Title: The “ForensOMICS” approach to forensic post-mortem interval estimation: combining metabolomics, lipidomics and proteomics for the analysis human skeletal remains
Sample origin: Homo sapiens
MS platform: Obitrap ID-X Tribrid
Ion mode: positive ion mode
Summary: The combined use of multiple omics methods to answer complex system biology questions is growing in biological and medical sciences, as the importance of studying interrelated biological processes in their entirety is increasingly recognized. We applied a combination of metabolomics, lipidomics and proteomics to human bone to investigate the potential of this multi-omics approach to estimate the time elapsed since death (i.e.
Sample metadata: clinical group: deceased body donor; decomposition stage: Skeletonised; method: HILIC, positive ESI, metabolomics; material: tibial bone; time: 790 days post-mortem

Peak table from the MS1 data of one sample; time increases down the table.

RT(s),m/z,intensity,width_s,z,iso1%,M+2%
256,121.9657,5.3e4,74,-,-,-
257,379.1588,5.1e4,8,-,-,-
258,158.0919,1.4e5,5,-,-,-
258,814.5740,1.4e5,17,-,-,-
258,114.1022,8.4e4,6,-,-,-
258,144.9817,2.8e5,17,-,-,-
258,533.7168,2.1e5,4,-,-,-
258,553.7236,1.6e5,4,-,-,-
258,479.3085,1.4e5,6,-,-,-
258,621.7688,1.4e5,5,3,92,-
258,721.5049,1.2e5,12,-,-,-
258,524.7073,1.1e5,6,-,-,-
258,611.0516,1.1e5,2,-,-,-
258,572.9321,1.1e5,2,-,-,-
258,357.1763,1.0e5,7,-,-,-
258,553.0190,9.5e4,3,-,-,-
258,494.3183,9.3e4,5,-,-,-
258,240.0948,9.1e4,5,-,-,-
258,651.4545,8.0e4,6,-,-,-
258,577.8671,7.5e4,6,-,-,-
258,523.2813,7.4e4,4,-,-,-
258,436.3990,7.2e4,7,-,-,-
258,569.0674,6.7e4,12,-,-,-
258,708.5100,6.6e4,12,-,-,-
258,414.2340,6.6e4,12,-,-,-
258,597.0456,6.5e4,5,-,-,-
258,313.1495,6.4e4,3,-,-,-
258,436.2162,6.1e4,6,-,-,-
258,776.4845,6.0e4,22,-,-,-
258,114.0909,5.9e4,12,-,-,-
258,602.9428,5.7e4,28,-,-,-
258,238.1179,5.5e4,4,-,-,-
258,184.1075,5.4e4,5,-,-,-
258,646.9690,5.2e4,16,-,-,-
258,377.3259,5.0e4,25,-,-,-
258,564.0700,4.9e4,15,-,-,-
258,950.7231,4.6e4,24,-,-,-
260,252.0948,7.5e4,5,-,-,-
261,128.1065,1.5e5,5,-,-,-
261,281.1235,1.1e5,6,-,-,-
261,624.9556,7.9e4,10,-,-,-
261,863.5343,6.6e4,11,-,-,-
261,666.4653,6.4e4,4,-,-,-
261,887.6068,6.4e4,6,-,-,-
261,622.3942,6.3e4,15,-,-,-
261,469.8614,6.2e4,5,-,-,-
261,716.4345,6.1e4,18,-,-,-
261,732.4593,6.0e4,21,-,-,-
261,321.1160,5.7e4,5,-,-,-
261,598.4183,5.4e4,5,-,-,-
261,801.0589,5.0e4,4,-,-,-
261,641.5379,4.9e4,24,-,-,-
261,749.5381,4.8e4,15,-,-,-
261,885.5474,4.8e4,8,-,-,-
261,384.2124,4.7e4,7,-,-,-
261,380.3368,4.6e4,25,-,-,-
262,111.0912,6.4e4,11,-,-,-
262,582.3699,4.7e4,31,-,-,-
262,532.2389,5.7e4,7,-,-,-
263,118.1222,2.3e5,5,-,-,-
263,762.5317,1.2e5,5,-,-,-
263,100.0866,8.0e4,5,-,-,-
263,754.4726,6.7e4,6,-,-,-
263,393.2094,6.5e4,7,-,-,-
263,252.1083,6.3e4,5,-,-,-
263,637.1127,5.0e4,11,-,-,-
263,429.1794,4.9e4,15,-,-,-
264,459.0847,2.2e5,4,1,18,48
264,523.0457,9.2e4,4,-,-,-
264,525.0430,7.9e4,5,-,-,-
264,279.0690,4.8e4,4,-,-,-
265,296.0429,1.5e5,5,-,-,-
265,418.0581,1.1e5,6,-,-,-
265,763.5336,5.8e4,7,-,-,-
265,156.1127,5.2e4,6,-,-,-
265,820.5097,4.8e4,12,-,-,-
265,268.1284,6.7e4,9,-,-,-
266,285.1549,1.0e5,8,-,-,-
266,307.1369,9.0e4,8,-,-,-
266,393.1743,5.5e4,8,-,-,-
266,371.1923,2.7e5,7,1,16,-
266,923.6356,9.4e4,7,1,52,-
266,238.0427,8.8e4,6,-,-,-
266,155.0810,8.1e4,6,-,-,-
266,668.9823,7.5e4,4,-,-,-
266,480.4250,7.3e4,8,-,-,-
266,238.0582,6.8e4,6,-,-,-
266,298.0407,5.9e4,5,-,-,-
266,665.7952,5.7e4,14,3,89,-
266,844.5841,5.6e4,25,-,-,-
266,492.3763,5.1e4,21,-,-,-
266,784.4878,5.1e4,46,-,-,-
266,906.6969,4.9e4,13,-,-,-
266,420.0559,4.8e4,6,-,-,-
266,597.5116,4.7e4,35,-,-,-
266,242.1128,4.7e4,8,-,-,-
266,611.7203,4.6e4,8,-,-,-
266,369.1765,4.6e4,6,-,-,-
267,183.0759,2.4e5,7,-,-,-
267,888.1093,6.0e4,12,-,-,-
267,626.0616,5.3e4,19,-,-,-
267,245.1601,4.9e4,8,-,-,-
268,128.0814,5.6e4,5,-,-,-
268,200.1024,3.1e5,7,1,8,-
268,286.1754,1.3e5,5,-,-,-
269,456.2446,1.0e5,8,-,-,-
269,329.1925,1.4e5,7,-,-,-
269,316.1971,1.3e5,7,-,-,-
270,271.1393,3.0e5,7,1,14,-
270,197.0915,1.1e5,8,-,-,-
270,203.1384,7.8e4,5,-,-,-
270,169.0967,5.0e4,8,-,-,-
270,651.7884,4.8e4,9,-,-,-
271,254.1128,3.4e5,7,1,13,-
271,342.2129,1.2e5,5,-,-,-
271,345.1763,5.4e4,7,-,-,-
271,143.0811,9.4e4,5,-,-,-
272,329.1811,1.3e5,7,-,-,-
272,182.0895,8.0e4,5,-,-,-
273,519.0408,6.1e4,4,-,-,-
274,351.1634,8.9e4,8,-,-,-
275,312.1546,6.9e4,6,-,-,-
276,400.2185,6.9e4,12,-,-,-
276,281.1214,6.0e4,6,-,-,-
276,144.1127,2.0e5,5,-,-,-
276,244.1285,1.1e5,7,-,-,-
278,422.2008,9.1e4,9,-,-,-
278,266.1105,1.0e5,9,-,-,-
278,419.1897,5.2e4,9,-,-,-
278,126.0658,5.0e4,6,-,-,-
279,138.0658,1.4e5,6,-,-,-
279,397.2077,1.1e5,15,-,-,-
279,585.3339,5.5e4,6,-,-,-
279,211.1184,5.3e4,9,-,-,-
279,307.1369,4.9e4,7,-,-,-
279,236.1022,4.6e4,5,-,-,-
279,282.1074,7.2e4,7,-,-,-
281,170.1283,1.3e5,6,-,-,-
281,280.1262,5.3e4,5,-,-,-
281,110.0709,5.0e4,5,-,-,-
281,285.1549,7.5e4,8,-,-,-
281,464.6330,5.1e4,33,-,-,-
281,181.0578,5.0e4,9,-,-,-
282,216.0972,1.8e5,5,-,-,-
282,339.1657,1.1e5,27,-,-,-
282,159.0759,6.6e4,6,-,-,-
282,144.1378,6.2e4,4,-,-,-
282,292.1261,6.1e4,9,-,-,-
282,356.1921,5.7e4,8,-,-,-
282,539.7171,5.2e4,16,-,-,-
282,456.1848,5.0e4,8,-,-,-
282,761.5382,4.6e4,7,-,-,-
282,537.6752,1.4e5,4,-,-,-
282,199.0707,1.3e5,5,-,-,-
282,430.2289,6.7e4,10,-,-,-
282,254.0531,6.5e4,5,-,-,-
282,171.0759,5.4e4,4,-,-,-
282,511.8280,4.7e4,7,-,-,-
283,144.9816,2.9e5,169,-,-,-
283,365.1429,8.2e4,5,-,-,-
283,170.0918,6.5e4,9,-,-,-
283,651.7880,4.9e4,2,-,-,-
283,479.6427,4.6e4,7,-,-,-
283,173.4600,1.7e5,4,-,-,-
283,225.0951,6.7e4,6,-,-,-
283,385.1479,6.6e4,7,-,-,-
283,378.1746,5.8e4,6,-,-,-
283,425.3104,5.3e4,15,-,-,-
285,363.1652,1.1e5,7,-,-,-
285,602.9425,6.2e4,5,-,-,-
286,130.0970,2.5e5,3,-,-,-
286,226.1179,1.3e5,7,-,-,-
286,309.0950,5.2e4,6,-,-,-
286,201.1340,4.9e4,13,-,-,-
286,271.1392,1.8e5,7,-,-,-
286,183.0758,1.6e5,6,-,-,-
286,379.1608,1.4e5,19,1,29,-
286,371.1921,1.1e5,10,-,-,-
286,173.4625,1.1e5,5,-,-,-
286,329.1921,9.4e4,8,-,-,-
286,316.1970,8.4e4,7,-,-,-
286,822.5718,8.3e4,3,-,-,-
286,815.0756,7.3e4,8,-,-,-
286,640.4025,6.0e4,12,-,-,-
286,514.2257,5.7e4,5,-,-,-
286,798.4992,5.6e4,19,-,-,-
286,345.1762,5.6e4,10,-,-,-
286,296.1595,5.3e4,9,-,-,-
286,372.2588,4.9e4,16,-,-,-
286,641.5374,4.8e4,7,-,-,-
286,655.0778,4.7e4,7,-,-,-
288,130.0970,2.3e5,3,-,-,-
289,284.1597,5.3e4,10,-,-,-
290,442.2288,1.6e5,13,1,36,-
290,295.1368,7.2e4,6,-,-,-
290,226.0678,6.2e4,6,-,-,-
290,311.1704,1.5e5,6,-,-,-
290,367.1973,4.8e4,19,-,-,-
291,351.1632,2.9e5,5,1,18,-
291,312.1545,2.2e5,6,1,16,-
